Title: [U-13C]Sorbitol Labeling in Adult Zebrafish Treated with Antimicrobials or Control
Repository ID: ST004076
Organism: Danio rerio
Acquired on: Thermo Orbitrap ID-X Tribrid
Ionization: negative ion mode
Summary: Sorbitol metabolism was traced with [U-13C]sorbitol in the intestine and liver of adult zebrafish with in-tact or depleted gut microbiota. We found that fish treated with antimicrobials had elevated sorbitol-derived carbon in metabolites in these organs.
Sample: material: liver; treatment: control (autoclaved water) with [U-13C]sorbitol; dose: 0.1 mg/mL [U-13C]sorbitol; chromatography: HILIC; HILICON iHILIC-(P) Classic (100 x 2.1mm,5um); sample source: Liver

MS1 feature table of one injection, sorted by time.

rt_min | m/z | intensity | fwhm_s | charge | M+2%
0.08 | 147.946 | 1.4e4 | 4 | - | -
0.08 | 127.897 | 1.1e4 | 3 | - | -
0.08 | 214.832 | 6.9e3 | 2 | - | -
0.08 | 149.945 | 5.9e3 | 3 | - | -
0.08 | 227.201 | 5.5e3 | 7 | - | -
0.08 | 96.960 | 5.0e3 | 18 | - | -
0.08 | 325.184 | 4.1e3 | 8 | - | -
0.08 | 232.979 | 3.9e3 | 2 | - | -
0.08 | 151.043 | 3.5e3 | 4 | - | -
0.08 | 103.956 | 2.7e3 | 3 | - | -
0.09 | 135.945 | 3.3e4 | 3 | - | -
0.09 | 116.934 | 1.6e4 | 2 | - | -
0.09 | 134.866 | 7.0e3 | 3 | - | -
0.09 | 137.940 | 6.9e3 | 4 | - | -
0.09 | 241.217 | 4.0e3 | 7 | 1 | -
0.09 | 176.983 | 2.9e3 | 6 | - | -
0.09 | 253.217 | 2.6e3 | 6 | - | -
0.10 | 116.972 | 3.5e3 | 39 | - | -
0.10 | 166.054 | 2.6e3 | 5 | - | -
0.11 | 163.985 | 3.8e3 | 13 | - | -
0.11 | 281.248 | 3.8e3 | 10 | - | -
0.12 | 68.996 | 6.3e4 | 18 | - | -
0.12 | 125.900 | 3.3e4 | 5 | - | -
0.12 | 117.929 | 5.0e3 | 5 | - | -
0.12 | 171.139 | 2.9e3 | 9 | - | -
0.14 | 160.935 | 4.1e3 | 11 | - | -
0.14 | 76.970 | 2.6e3 | 4 | - | -
0.16 | 105.990 | 6.4e3 | 7 | - | -
0.16 | 117.929 | 3.1e3 | 7 | - | -
0.17 | 113.989 | 5.5e3 | 22 | - | -
0.17 | 138.019 | 3.1e3 | 30 | - | -
0.17 | 194.988 | 3.0e3 | 13 | - | -
0.17 | 122.025 | 2.6e3 | 67 | - | -
0.17 | 68.996 | 2.6e3 | 7 | - | -
0.18 | 168.989 | 4.2e3 | 27 | - | -
0.19 | 124.984 | 2.7e3 | 3 | - | -
0.20 | 118.918 | 5.6e3 | 17 | - | -
0.20 | 83.025 | 5.4e3 | 3 | - | -
0.21 | 127.001 | 4.8e3 | 67 | - | -
0.22 | 105.989 | 8.1e3 | 16 | - | -
